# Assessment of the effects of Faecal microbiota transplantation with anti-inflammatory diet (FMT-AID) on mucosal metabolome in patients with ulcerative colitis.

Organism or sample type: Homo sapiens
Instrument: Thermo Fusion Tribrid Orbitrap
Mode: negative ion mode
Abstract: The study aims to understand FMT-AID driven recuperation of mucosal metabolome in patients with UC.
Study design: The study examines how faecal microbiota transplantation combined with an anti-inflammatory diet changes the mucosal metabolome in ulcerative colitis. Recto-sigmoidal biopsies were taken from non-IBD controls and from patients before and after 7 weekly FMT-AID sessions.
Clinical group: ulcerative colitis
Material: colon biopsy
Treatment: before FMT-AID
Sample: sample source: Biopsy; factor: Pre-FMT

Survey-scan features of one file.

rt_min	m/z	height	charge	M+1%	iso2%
12.26	253.9188	1.4e4	-	-	-
12.26	188.9028	1.3e4	-	-	-
12.26	197.0222	9.7e3	-	-	-
12.26	498.8479	9.1e3	-	-	-
12.26	520.9106	8.6e3	-	-	-
12.26	216.9220	7.8e3	-	-	-
12.29	91.0128	3.2e4	-	-	-
12.29	306.9377	2.4e4	-	-	-
12.29	254.0543	1.9e4	-	-	-
12.29	284.8778	1.3e4	-	-	-
12.29	442.8940	9.6e3	-	-	-
12.29	336.8560	8.3e3	-	-	-
12.29	141.0556	7.9e3	-	-	-
12.32	300.9023	4.1e4	-	-	-
12.32	294.8854	1.5e4	-	-	-
12.32	267.5458	1.3e4	-	-	-
12.32	197.9632	8.2e3	-	-	-
12.35	232.9148	5.7e4	-	-	-
12.35	228.9603	4.5e4	-	-	-
12.35	207.9676	2.0e4	-	-	-
12.35	339.8778	1.5e4	-	-	-
12.35	243.8900	1.1e4	-	-	-
12.35	164.0716	9.5e3	-	-	-
12.35	100.9353	9.3e3	-	-	-
12.35	109.0293	9.0e3	-	-	-
12.38	185.9112	2.0e4	-	-	-
12.38	299.9244	1.0e4	-	-	-
12.38	131.9514	1.0e4	-	-	-
12.38	88.0403	9.1e3	-	-	-
12.41	136.8630	1.5e4	-	-	-
12.41	349.9067	1.2e4	-	-	-
12.41	292.4624	1.1e4	-	-	-
12.41	305.0183	9.5e3	-	-	-
12.41	112.9725	8.9e3	-	-	-
12.41	201.1133	7.5e3	-	-	-
12.41	219.9313	6.8e3	-	-	-
12.44	91.0130	4.1e4	-	-	-
12.44	90.9940	3.9e4	-	-	-
12.44	112.9989	1.4e4	-	-	-
12.44	357.9220	9.1e3	-	-	-
12.44	195.9533	9.0e3	-	-	-
12.44	178.9632	8.9e3	-	-	-
12.44	296.8905	8.8e3	-	-	-
12.44	289.8956	8.8e3	-	-	-
12.44	174.9263	8.7e3	-	-	-
12.47	322.1145	2.1e4	-	-	-
12.47	235.8582	1.2e4	-	-	-
12.47	331.8462	8.4e3	-	-	-
12.47	232.9319	6.8e3	-	-	-
12.50	92.9278	2.7e4	-	-	-
12.50	193.9519	2.4e4	-	-	-
12.50	438.5666	2.0e4	-	-	-
12.50	91.0137	1.9e4	-	-	-
12.50	289.9341	1.7e4	-	-	-
12.50	316.5319	1.3e4	-	-	-
12.50	329.8492	1.1e4	-	-	-
12.50	375.8443	7.5e3	-	-	-
12.50	94.9806	7.4e3	-	-	-
12.53	177.9569	3.2e4	-	-	-
12.53	82.9717	2.9e4	-	-	-
12.53	121.9439	2.5e4	-	-	-
12.53	135.8946	1.5e4	-	-	-
12.53	240.9288	1.4e4	-	-	-
12.53	126.8809	1.2e4	-	-	-
12.53	261.9395	1.1e4	-	-	-
12.53	290.8735	9.6e3	-	-	-
12.56	119.9468	7.3e4	-	-	-
12.56	104.9537	6.1e4	-	-	-
12.56	166.9243	5.4e4	-	-	-
12.56	136.8916	4.0e4	-	-	-
12.56	219.9516	2.8e4	-	-	-
12.56	201.8892	2.5e4	-	-	-
12.56	174.8871	2.1e4	-	-	-
12.56	203.8863	1.9e4	-	-	-
12.56	213.9151	1.8e4	-	-	-
12.56	94.9249	1.8e4	-	-	-
12.56	281.8637	1.3e4	-	-	-
12.56	174.9605	9.8e3	-	-	-
12.56	140.0117	8.4e3	-	-	-
12.56	176.8842	6.9e3	-	-	-
12.56	339.9169	6.0e3	-	-	-
12.58	233.8611	1.3e4	-	-	-
12.58	351.9051	1.2e4	-	-	-
12.58	222.9473	1.1e4	-	-	-
12.58	547.9573	1.0e4	-	-	-
12.58	177.9030	8.0e3	-	-	-
12.58	236.8578	8.0e3	-	-	-
12.58	132.9000	5.9e3	-	-	-
12.61	211.9180	5.8e4	-	-	-
12.61	163.8973	5.2e4	-	-	-
12.61	90.9943	3.9e4	-	-	-
12.61	234.9119	2.1e4	-	-	-
12.61	223.8395	8.0e3	-	-	-
12.64	160.8419	3.5e4	-	-	-
12.64	91.0018	3.2e4	-	-	-
12.64	135.9019	2.4e4	-	-	-
12.64	154.8984	1.5e4	-	-	-
12.64	304.5263	1.2e4	-	-	-
12.64	226.9963	9.9e3	-	-	-
12.64	257.0070	8.5e3	-	-	-
12.64	89.0151	7.8e3	-	-	-
12.64	338.8745	6.8e3	-	-	-
12.67	119.9074	3.7e4	-	-	-
12.67	171.8315	1.4e4	-	-	-
12.67	146.9829	9.5e3	-	-	-
12.67	269.8379	8.0e3	-	-	-
12.67	271.8350	8.0e3	-	-	-
12.67	346.0561	7.6e3	-	-	-
12.70	162.8390	3.8e4	-	-	-
12.70	315.8335	3.5e4	-	-	-
12.70	134.8659	3.3e4	-	-	-
12.70	180.8996	2.5e4	-	-	-
12.70	136.8630	2.5e4	-	-	-
12.70	325.5376	1.4e4	-	-	-
12.70	116.9309	1.4e4	-	-	-
12.70	279.8667	1.4e4	-	-	-
12.70	269.8452	1.3e4	-	-	-
12.70	213.8798	1.1e4	-	-	-
12.70	229.0120	1.1e4	-	-	-
12.70	223.9511	8.4e3	-	-	-
12.70	336.8561	7.1e3	-	-	-
12.73	257.8193	6.2e4	-	-	-
12.73	267.8481	5.4e4	-	-	-
12.73	134.8647	4.7e4	-	-	-
12.73	221.8425	4.2e4	-	-	-
12.73	167.8366	3.2e4	-	-	-
12.73	169.8335	2.6e4	-	-	-
12.73	170.8708	2.0e4	-	-	-
12.73	271.9294	1.8e4	-	-	-
12.73	173.5397	1.4e4	-	-	-
12.73	164.8361	1.4e4	-	-	-
12.73	127.8701	1.2e4	-	-	-
12.76	132.8677	8.2e4	-	-	-
12.76	255.8222	5.9e4	-	-	-
12.76	317.8305	2.2e4	-	-	-
12.76	259.8163	2.1e4	-	-	-
12.76	209.8338	1.9e4	-	-	-
12.76	125.8730	1.7e4	-	-	-
12.76	137.8989	8.3e3	-	-	-
12.76	109.0293	7.5e3	-	-	-
12.76	257.9191	6.9e3	-	-	-
12.79	265.8510	8.3e4	-	-	-
12.79	219.8454	6.6e4	-	-	-
12.79	336.0430	2.2e4	-	-	-
12.79	153.8685	1.5e4	-	-	-
12.79	116.9308	1.4e4	-	-	-
12.79	155.8656	1.0e4	-	-	-
12.79	362.0510	1.0e4	-	-	-
12.79	221.0304	8.1e3	-	-	-
12.79	157.8629	7.8e3	-	-	-
12.82	215.8685	7.1e4	-	-	-
12.82	207.8368	4.9e4	-	-	-
12.82	187.8737	1.7e4	-	-	-
12.82	143.9351	9.1e3	-	-	-
12.82	490.8175	7.5e3	-	-	-
12.82	284.9913	7.4e3	-	-	-
12.82	269.2124	6.3e3	-	-	-
12.85	217.8656	4.8e4	-	-	-
12.85	91.0014	3.7e4	-	-	-
12.85	165.8943	2.0e4	-	-	-
12.85	121.9045	1.2e4	-	-	-
12.85	489.5714	1.1e4	-	-	-
12.85	136.9097	1.0e4	-	-	-
12.85	171.8319	1.0e4	-	-	-
12.85	185.8751	8.9e3	-	-	-
12.85	365.8491	8.3e3	-	-	-
12.85	324.5293	8.2e3	-	-	-
12.85	195.8109	6.3e3	-	-	-
12.88	205.8397	5.2e4	-	-	-
12.88	172.8679	1.2e4	-	-	-
12.88	297.8619	8.9e3	-	-	-
12.88	199.0013	8.9e3	-	-	-
12.88	182.8967	8.6e3	-	-	-
12.88	361.8724	8.5e3	-	-	-
12.88	188.9331	8.5e3	-	-	-
12.88	222.8860	7.7e3	-	-	-
12.88	173.1183	7.6e3	-	-	-
12.88	343.9062	7.2e3	-	-	-
12.91	90.9940	4.3e4	-	-	-
12.91	89.0150	1.1e4	-	-	-
12.91	116.9144	1.0e4	-	-	-
12.91	197.8079	9.4e3	-	-	-
12.91	112.9723	7.8e3	-	-	-
12.91	174.9306	7.0e3	-	-	-
12.94	628.0704	2.7e4	-	-	-
12.97	146.9232	3.2e4	-	-	-
13.00	90.9940	3.1e4	-	-	-
13.00	168.0302	8.2e3	-	-	-
13.00	651.0976	7.4e3	-	-	-
13.03	607.0781	8.0e3	-	-	-
13.03	139.0148	5.8e3	-	-	-
13.06	189.8707	1.1e4	-	-	-
13.06	283.9028	8.8e3	-	-	-
13.06	195.0663	8.1e3	-	-	-
13.06	100.9258	6.9e3	-	-	-
13.09	146.9232	2.9e4	-	-	-
13.09	374.9067	7.9e3	-	-	-
13.12	255.2331	6.5e3	-	-	-
13.12	191.0561	6.5e3	-	-	-
13.15	143.9351	1.0e4	-	-	-
13.15	170.9441	8.6e3	-	-	-
13.21	393.8498	8.7e3	-	-	-
13.21	205.0871	6.7e3	-	-	-
13.27	91.0128	3.8e4	-	-	-
13.27	336.8561	7.0e3	-	-	-
13.32	112.9723	6.6e3	-	-	-
13.36	146.9232	2.9e4	-	-	-
13.36	136.8630	1.9e4	-	-	-
13.36	456.8616	8.4e3	-	-	-
13.36	108.0453	5.8e3	-	-	-
13.39	362.8748	1.5e4	-	-	-
13.39	286.9124	5.4e3	-	-	-
13.42	91.0131	3.2e4	-	-	-
13.42	148.9389	8.3e3	-	-	-
13.51	166.9750	6.9e3	-	-	-
13.51	489.8296	5.8e3	-	-	-
13.54	155.0461	6.3e3	-	-	-
13.57	90.9941	4.0e4	-	-	-
13.57	112.9989	2.1e4	-	-	-
13.57	229.1446	6.5e3	-	-	-
13.57	447.8385	5.6e3	-	-	-
13.65	112.9876	9.7e3	-	-	-
13.68	174.9515	8.5e3	-	-	-
13.68	181.0506	5.2e3	-	-	-
13.71	196.0615	6.5e3	-	-	-
13.71	305.9177	6.5e3	-	-	-
13.71	162.9823	6.2e3	-	-	-
13.80	118.0508	6.3e3	-	-	-
13.83	340.9933	5.8e3	-	-	-
